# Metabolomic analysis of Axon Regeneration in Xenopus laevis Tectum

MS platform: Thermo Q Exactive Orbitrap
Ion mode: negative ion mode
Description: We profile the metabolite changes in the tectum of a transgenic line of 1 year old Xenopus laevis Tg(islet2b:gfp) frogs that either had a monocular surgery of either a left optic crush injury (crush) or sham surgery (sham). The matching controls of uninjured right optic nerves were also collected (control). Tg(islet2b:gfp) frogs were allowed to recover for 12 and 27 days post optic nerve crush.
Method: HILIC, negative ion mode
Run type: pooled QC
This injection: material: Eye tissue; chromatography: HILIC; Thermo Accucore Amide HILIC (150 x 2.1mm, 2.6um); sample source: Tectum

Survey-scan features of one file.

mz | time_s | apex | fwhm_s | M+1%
197.8024 | 781 | 4.0e3 | 21 | -
256.9944 | 781 | 2.1e3 | 12 | -
105.9593 | 781 | 2.0e3 | 23 | -
160.8381 | 781 | 1.9e3 | 19 | -
172.9407 | 781 | 1.8e3 | 48 | -
130.9557 | 781 | 1.7e3 | 28 | -
258.9915 | 781 | 1.3e3 | 24 | -
417.6443 | 781 | 1.3e3 | 12 | -
243.7553 | 781 | 1.2e3 | 15 | -
249.9422 | 781 | 1.2e3 | 17 | -
420.6029 | 781 | 1.2e3 | 21 | -
142.8958 | 781 | 1.1e3 | 19 | -
158.9778 | 781 | 1.1e3 | 21 | -
197.7779 | 781 | 1.0e3 | 15 | -
209.0041 | 781 | 9.6e2 | 26 | -
182.9296 | 781 | 8.0e2 | 27 | -
251.1153 | 781 | 7.9e2 | 14 | -
87.7237 | 781 | 7.9e2 | 40 | -
297.1534 | 781 | 7.5e2 | 21 | -
186.8864 | 781 | 7.1e2 | 15 | -
300.0936 | 781 | 6.9e2 | 17 | -
195.7374 | 781 | 6.7e2 | 26 | -
84.9571 | 781 | 6.2e2 | 31 | -
168.9886 | 781 | 5.2e2 | 15 | -
102.9557 | 784 | 1.3e4 | 14 | -
162.8416 | 784 | 1.2e4 | 14 | -
164.8387 | 784 | 1.2e4 | 14 | -
94.9239 | 784 | 1.1e4 | 15 | -
119.9459 | 784 | 1.0e4 | 6 | -
94.9893 | 784 | 9.1e3 | 17 | -
167.9310 | 784 | 7.9e3 | 31 | -
142.9089 | 784 | 6.8e3 | 12 | -
211.0648 | 784 | 6.5e3 | 20 | -
182.0220 | 784 | 6.2e3 | 20 | -
262.9764 | 784 | 6.0e3 | 21 | -
170.9436 | 784 | 5.0e3 | 22 | -
222.0802 | 784 | 5.0e3 | 17 | -
116.0029 | 784 | 5.0e3 | 15 | -
264.9348 | 784 | 4.7e3 | 6 | -
236.0960 | 784 | 4.7e3 | 14 | -
